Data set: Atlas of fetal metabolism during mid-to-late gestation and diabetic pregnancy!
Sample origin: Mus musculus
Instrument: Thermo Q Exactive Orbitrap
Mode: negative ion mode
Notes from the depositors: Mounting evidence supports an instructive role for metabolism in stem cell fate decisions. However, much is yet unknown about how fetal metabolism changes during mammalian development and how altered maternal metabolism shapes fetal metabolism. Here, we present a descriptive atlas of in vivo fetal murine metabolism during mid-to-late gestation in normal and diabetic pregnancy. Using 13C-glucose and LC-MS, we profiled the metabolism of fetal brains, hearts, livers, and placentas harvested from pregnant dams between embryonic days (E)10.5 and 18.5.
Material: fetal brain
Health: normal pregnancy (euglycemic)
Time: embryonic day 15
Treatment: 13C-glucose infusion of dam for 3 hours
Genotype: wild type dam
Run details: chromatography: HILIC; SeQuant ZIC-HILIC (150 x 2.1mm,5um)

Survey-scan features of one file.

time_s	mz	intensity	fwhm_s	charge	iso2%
690	360.9695	3.5e4	28	-	-
690	168.9896	3.0e4	24	-	-
690	94.9688	2.3e4	45	-	-
690	404.1296	2.1e4	14	-	-
693	218.0296	1.0e5	17	-	-
693	183.0280	1.0e5	28	-	-
693	220.0362	4.3e4	17	-	-
693	582.0350	4.0e4	21	1	-
693	601.0078	3.9e4	21	-	-
693	219.0328	3.8e4	14	-	-
693	585.0452	3.5e4	17	-	-
693	139.0056	2.3e4	93	-	-
693	289.0091	2.0e4	17	-	-
693	622.9899	1.5e4	14	-	-
697	497.0638	7.1e4	21	1	-
697	187.1191	1.6e4	28	-	-
697	113.0229	1.4e4	485	-	-
700	521.9815	1.9e5	31	1	-
700	543.9495	1.2e5	31	1	14
700	94.9915	9.6e4	25	-	-
700	271.4721	5.2e4	31	2	-
700	279.0719	2.7e4	24	-	-
700	199.1050	1.9e4	24	-	-
700	333.0782	1.6e4	21	-	-
700	194.8736	1.6e4	17	-	-
704	159.1125	9.4e4	24	-	-
704	182.9386	4.3e4	21	-	-
704	182.9776	2.2e4	118	-	-
704	565.9308	2.0e4	28	-	-
704	182.9438	1.7e4	17	-	-
704	194.8943	1.6e4	24	-	-
707	184.9344	2.7e4	11	-	-
707	116.8933	2.6e4	14	-	-
707	243.0953	1.6e4	21	-	-
710	184.9516	2.4e4	45	-	-
710	194.8956	2.1e4	45	-	-
710	99.9242	2.1e4	55	-	-
710	116.9229	2.1e4	38	-	-
710	270.8877	2.0e4	45	-	-
710	214.9385	1.8e4	101	-	-
710	310.9013	1.7e4	80	-	-
710	194.8972	1.6e4	31	-	-
710	351.8589	1.4e4	45	-	-
714	114.9326	1.2e5	45	-	-
714	196.9022	1.1e5	48	-	-
714	94.9915	1.1e5	13	-	-
714	290.8930	7.2e4	42	1	17
714	224.9146	5.7e4	97	-	-
714	143.9141	5.3e4	55	-	-
714	192.9183	3.2e4	104	-	-
714	116.9119	3.0e4	17	-	-
714	116.9403	2.9e4	42	-	-
714	320.8945	2.3e4	69	-	-
714	196.8939	2.2e4	52	-	-
717	192.9102	1.4e5	48	-	-
717	273.8824	8.9e4	48	-	-
717	158.9426	8.8e4	107	-	-
717	250.0358	6.1e4	97	-	-
717	222.9141	5.6e4	84	-	-
717	176.9408	3.7e4	94	-	-
717	138.9401	3.7e4	104	-	-
717	134.9716	3.3e4	87	-	-
717	246.9290	3.0e4	69	-	-
717	194.9389	3.0e4	73	-	-
717	194.8754	2.8e4	38	-	-
717	194.8343	2.1e4	17	-	-
717	194.9139	2.0e4	38	-	-
717	236.9205	2.0e4	87	-	-
717	294.9032	2.0e4	90	-	-
717	94.9545	1.9e4	44	-	-
717	216.8527	1.8e4	42	-	-
717	194.9122	1.6e4	52	-	-
717	268.0704	1.5e4	90	-	-
717	194.9510	1.5e4	80	-	-
717	171.9589	1.4e4	69	-	-
717	258.9025	1.4e4	80	-	-
721	323.1449	9.4e4	24	1	-
721	184.9666	9.1e4	121	-	-
721	118.9254	6.6e4	48	-	-
721	140.9767	6.5e4	93	-	-
721	350.8594	5.6e4	49	-	-
721	274.8799	3.8e4	48	-	-
721	312.0104	2.6e4	69	-	-
721	264.9075	2.3e4	87	-	-
721	156.9196	2.0e4	38	-	-
721	174.9165	1.9e4	111	-	-
721	240.8889	1.5e4	91	-	-
721	297.9163	1.4e4	62	-	-
721	310.8769	1.3e4	35	-	-
724	188.9381	1.2e5	87	-	-
724	156.9417	9.1e4	94	-	-
724	228.9309	7.4e4	69	-	-
724	206.0456	6.7e4	100	-	-
724	204.9120	5.0e4	87	-	-
724	254.9184	3.2e4	77	-	-
724	336.8973	2.7e4	93	-	-
724	244.9049	2.5e4	69	-	-
724	272.0180	1.8e4	94	-	-
724	345.1266	1.8e4	21	-	-
724	162.9592	1.6e4	63	-	-
724	158.9746	1.5e4	84	-	-
724	354.8775	1.3e4	56	-	-
728	122.9661	1.8e5	100	-	-
728	183.0290	9.9e4	71	-	-
728	140.9641	8.2e4	87	1	16
728	182.8953	6.7e4	27	-	-
728	166.9560	5.7e4	107	-	-
728	180.9568	5.1e4	66	-	-
728	298.9126	4.8e4	77	-	-
728	206.9487	4.6e4	77	-	-
728	116.9134	3.3e4	41	-	-
728	314.8854	3.2e4	62	-	-
728	116.9607	2.9e4	38	-	-
728	194.9766	2.4e4	42	-	-
728	368.8698	2.2e4	41	-	-
728	118.9312	2.1e4	45	-	-
728	176.8941	2.1e4	42	-	-
728	194.8307	1.6e4	17	-	-
728	184.9364	1.5e4	58	-	-
728	280.9028	1.5e4	66	-	-
728	683.1269	1.4e4	14	-	-
728	307.9943	1.3e4	97	-	-
731	198.9531	5.6e4	387	-	-
731	250.9469	5.5e4	93	-	-
731	276.9310	3.7e4	93	-	-
731	290.0284	2.8e4	69	-	-
731	116.9418	2.5e4	24	-	-
731	138.9090	2.3e4	45	-	-
731	182.9833	1.7e4	31	-	-
731	116.9237	1.5e4	31	-	-
731	313.9300	1.4e4	70	-	-
735	154.9459	1.2e5	73	-	-
735	232.9237	1.1e5	70	-	-
735	173.9562	8.9e4	76	1	-
735	174.9534	6.5e4	76	-	-
735	328.9239	5.2e4	83	-	-
735	258.9202	4.1e4	107	-	-
735	184.8913	2.1e4	41	-	-
735	233.9233	1.7e4	66	-	-
738	319.0623	2.4e5	13	-	-
738	94.9915	1.2e5	24	-	-
738	265.0563	1.2e5	17	-	-
738	313.1847	1.1e5	13	-	-
738	229.0795	5.8e4	20	-	-
738	115.9192	4.8e4	13	-	-
738	291.0543	4.2e4	13	-	-
738	285.0370	3.4e4	17	-	-
738	269.0724	2.9e4	17	-	-
738	238.1076	2.9e4	545	-	-
738	243.0803	2.5e4	40	-	-
738	182.9277	2.4e4	51	-	-
738	293.1751	2.1e4	483	-	-
738	197.9566	1.5e4	303	-	-
742	185.0893	1.4e5	20	-	-
742	203.0874	6.8e4	20	-	-
742	219.0652	6.1e4	20	-	-
742	251.0616	4.2e4	13	-	-
742	483.9841	3.2e4	33	-	-
742	526.0937	3.0e4	27	-	-
742	209.0080	2.5e4	17	-	-
742	331.1831	2.4e4	23	-	-
742	94.9691	2.3e4	58	-	-
742	316.8891	2.1e4	82	-	-
742	188.0917	1.6e4	212	-	-
742	297.1520	1.5e4	124	-	-
745	440.0198	1.5e5	30	-	-
745	111.0070	1.4e5	10	-	-
745	461.9873	4.3e4	13	-	-
745	553.1310	4.2e4	33	-	-
745	504.1132	4.1e4	20	-	-
745	510.1155	3.5e4	27	-	-
745	510.1304	3.1e4	30	-	-
745	223.0869	2.7e4	33	-	-
745	532.1130	2.7e4	20	-	-
745	294.9923	1.7e4	30	-	-
745	144.0651	1.3e4	446	-	-
748	194.0285	2.1e5	30	-	-
748	319.9041	1.5e5	13	-	-
748	358.0173	1.0e5	30	1	-
748	182.9912	9.3e4	43	-	-
748	195.0321	7.8e4	30	-	-
748	320.1441	7.2e4	10	-	-
748	707.0759	6.8e4	27	-	-
748	488.1352	5.3e4	23	1	-
748	112.0106	3.5e4	27	-	-
748	86.0227	3.2e4	23	-	-
748	346.0572	3.0e4	23	-	-
748	159.5798	2.6e4	17	-	-
748	196.0353	2.3e4	30	-	-
748	186.1123	2.0e4	439	-	-
748	122.0314	1.6e4	254	-	-
748	103.0134	1.6e4	229	-	-
748	441.0090	1.5e4	23	-	-
748	236.1728	1.4e4	210	-	-
748	629.1242	1.3e4	17	-	-
751	685.0951	2.1e5	23	1	-
751	324.0746	1.8e5	20	-	-
751	137.5311	1.7e5	20	-	-
751	172.0601	1.5e5	20	-	-
751	80.0155	1.4e5	20	-	-
751	984.1801	1.1e5	13	1	-
751	679.0825	9.3e4	20	1	-
751	284.0402	9.0e4	23	-	-
751	173.0077	8.8e4	20	-	-
751	71.2378	8.6e4	13	-	-
751	531.1482	8.6e4	27	1	-
751	196.0601	8.4e4	20	-	-
751	150.5207	8.4e4	17	-	-
751	325.0782	7.8e4	20	-	-
751	423.0381	6.8e4	23	-	-
751	398.0378	6.3e4	17	-	-
751	761.0887	5.0e4	20	-	-
751	490.1233	4.8e4	23	-	-
751	665.0888	4.3e4	17	-	-
751	306.0638	3.9e4	17	-	-
751	129.0275	3.9e4	13	-	-
751	73.6803	3.7e4	17	-	-
751	320.9150	3.6e4	17	-	-
751	321.2190	3.5e4	17	-	-
751	107.5205	3.4e4	17	-	-
751	852.2175	3.4e4	17	-	-
751	326.0812	3.1e4	17	-	-
751	184.9513	3.0e4	54	-	-
751	362.0173	2.9e4	17	-	-
751	71.2366	2.7e4	13	-	-
751	478.0038	2.5e4	17	-	-
751	75.5128	2.3e4	17	-	-
751	446.0166	2.3e4	27	-	-
751	129.5155	2.1e4	16	-	-
751	156.1015	2.1e4	369	-	-
751	258.0608	2.0e4	17	-	-
751	166.0648	2.0e4	223	-	-
751	441.9825	1.8e4	23	-	-
751	110.0194	1.8e4	17	-	-
751	226.9529	1.7e4	231	-	-
751	73.6791	1.7e4	17	-	-
751	126.0545	1.6e4	37	-	-
751	100.0388	1.6e4	187	-	-
751	80.2664	1.6e4	13	-	-
751	230.9852	1.6e4	467	-	-
751	99.0071	1.6e4	60	-	-
751	129.9988	1.5e4	502	-	-
751	281.2670	1.5e4	47	-	-
755	502.0116	1.5e5	23	1	-
755	182.9355	1.1e5	110	-	-
755	182.8980	1.1e5	46	-	-
755	342.0312	1.1e5	27	1	12
755	182.9876	1.0e5	71	-	-
755	380.0277	8.7e4	17	-	-
755	182.9547	8.7e4	243	-	-
755	358.0077	7.1e4	30	-	-
755	320.1026	7.0e4	23	-	-
755	701.0623	6.7e4	23	1	-
755	320.0247	6.1e4	23	-	-
755	301.9922	6.0e4	23	-	-
755	301.9146	5.6e4	17	-	-
755	302.1040	5.2e4	20	-	-
755	362.0297	4.1e4	23	-	-
755	501.0155	3.9e4	23	-	-
755	723.0435	3.3e4	23	-	-
755	246.9607	2.9e4	258	-	-
755	535.9943	2.9e4	27	-	-
755	160.0241	2.7e4	26	-	-
755	213.0630	2.7e4	13	-	-
755	783.0677	2.6e4	20	-	-
755	687.0706	2.6e4	20	-	-
755	158.1254	2.2e4	261	-	-
755	172.0237	2.1e4	20	-	-
755	579.9889	2.0e4	17	-	-
755	521.5472	1.9e4	17	-	-
755	477.9651	1.9e4	27	-	-
755	152.0702	1.9e4	74	-	-
755	360.0418	1.5e4	27	-	-
755	170.0809	1.5e4	479	-	-
758	440.0065	6.4e4	33	-	-
758	380.0000	3.5e4	33	-	-
758	244.1655	2.7e4	23	-	-
758	874.1983	2.3e4	17	-	-
758	523.9933	1.9e4	27	-	-
758	354.0221	1.8e4	23	-	-
758	441.9679	1.6e4	23	-	-
761	462.0028	7.0e4	33	-	-
761	364.0127	5.0e4	30	-	-
761	306.1658	4.9e4	23	-	-
761	184.9322	3.5e4	61	-	-
761	365.0140	2.1e4	30	-	-
761	94.9689	2.1e4	37	-	-
761	557.9758	2.0e4	30	-	-
761	575.1122	2.0e4	33	-	-
761	138.9860	1.8e4	265	-	-
765	386.0068	6.2e4	20	-	-
765	379.9886	2.7e4	23	-	-
765	313.1845	2.3e4	17	-	-
765	274.8800	2.2e4	23	-	-
765	314.0177	1.5e4	20	-	-
765	291.0543	1.5e4	13	-	-
765	194.8748	1.4e4	17	-	-
765	251.0615	1.4e4	17	-	-
768	272.8825	2.4e5	23	-	-
768	195.9046	2.3e5	50	1	-
768	192.9102	6.8e4	57	-	-
768	196.9020	6.0e4	47	-	-
768	273.8824	5.0e4	23	-	-
768	516.1548	3.7e4	17	-	-
768	494.1725	3.7e4	13	-	-
768	184.8934	3.6e4	74	-	-
768	350.8592	3.5e4	17	-	-
768	290.8930	3.4e4	47	-	-
768	184.9888	3.2e4	70	-	-
768	336.8973	3.0e4	148	-	-
768	182.9796	2.1e4	258	-	-
768	216.9271	1.6e4	67	-	-
771	319.0624	1.0e5	20	-	-
771	182.9300	3.9e4	100	-	-
771	112.9358	2.7e4	16	-	-
771	313.9302	2.0e4	16	-	-
771	116.8937	1.7e4	33	-	-
771	116.9412	1.6e4	17	-	-
771	194.9451	1.5e4	81	-	-
771	173.0937	1.5e4	23	-	-
775	341.1905	3.3e4	20	-	-
775	173.0426	3.1e4	26	-	-
775	173.0772	2.8e4	26	-	-
775	173.1270	2.8e4	23	-	-
775	94.9545	2.6e4	154	-	-
775	185.0290	1.7e4	43	-	-
778	182.9375	8.9e4	16	-	-
778	271.0806	7.5e4	26	-	-
778	173.0798	3.7e4	16	-	-
778	343.0623	3.4e4	71	-	-
778	362.1467	3.2e4	30	-	-
778	184.9337	2.6e4	30	-	-
778	170.1001	1.9e4	339	-	-
778	295.0415	1.8e4	30	-	-
778	467.1736	1.6e4	20	-	-
778	195.0499	1.5e4	127	-	-
781	154.9459	1.7e5	187	-	-
781	369.1966	1.7e5	20	1	-
781	232.9237	1.6e5	141	-	-
781	235.0779	1.3e5	30	1	-
781	347.2149	1.1e5	20	1	-
781	293.0624	8.7e4	30	-	-
781	279.0679	8.5e4	30	-	-
781	174.9534	8.3e4	183	-	-
781	301.0497	7.5e4	30	-	-
781	178.0585	6.8e4	26	-	-
781	257.0859	6.7e4	26	-	-
781	384.1911	6.0e4	26	1	-
781	213.0832	5.5e4	30	-	-
781	229.0608	5.5e4	26	-	-
781	174.1006	5.4e4	26	-	-
781	391.1787	4.5e4	20	-	-
781	253.0758	4.3e4	30	-	-
781	295.0326	3.9e4	26	-	-
781	154.0607	3.7e4	57	-	-
781	211.0590	3.3e4	30	-	-
781	156.0764	2.7e4	23	-	-
781	521.3256	2.5e4	13	-	-
781	184.9514	2.5e4	245	-	-
781	319.0478	2.3e4	30	-	-
781	335.0252	2.2e4	30	-	-
781	233.1020	2.1e4	486	-	-
781	381.2019	1.9e4	446	-	-
781	251.0933	1.9e4	23	-	-
781	485.0245	1.9e4	23	-	-
781	155.9455	1.9e4	159	-	-
781	445.1918	1.9e4	20	-	-
781	475.1616	1.8e4	16	-	-
781	251.0520	1.7e4	23	-	-
781	317.0233	1.6e4	23	-	-
781	489.1560	1.5e4	16	-	-
781	337.0263	1.5e4	30	-	-
781	391.1661	1.5e4	20	-	-
781	341.0421	1.3e4	30	-	-
785	315.0440	3.8e4	33	-	-
785	173.1093	2.0e4	26	-	-
785	407.0474	1.6e4	26	-	-
788	173.9562	1.5e5	197	1	-
791	308.0566	2.7e4	169	-	-
791	317.8729	2.3e4	17	-	-
801	124.0059	3.2e4	116	-	-
801	192.9183	2.0e4	274	-	-
801	180.9509	1.5e4	264	-	-
805	449.1035	1.8e5	20	1	12
805	158.9426	5.3e4	312	-	-
805	471.0855	3.2e4	17	-	-
805	220.9352	2.9e4	302	-	-
805	152.9256	1.6e4	218	-	-
805	234.9204	1.5e4	93	-	-
808	182.8961	9.9e4	47	-	-
808	298.9126	4.3e4	250	-	-
808	224.0479	4.0e4	20	-	-
808	182.9260	1.6e4	27	-	-
812	136.9481	2.3e4	267	-	-
815	209.1008	7.9e4	27	-	-
815	118.9501	4.8e4	239	-	-
815	249.0936	2.2e4	24	-	-
815	286.0123	1.8e4	194	-	-
815	320.8950	1.8e4	204	-	-
815	293.0836	1.6e4	27	-	-
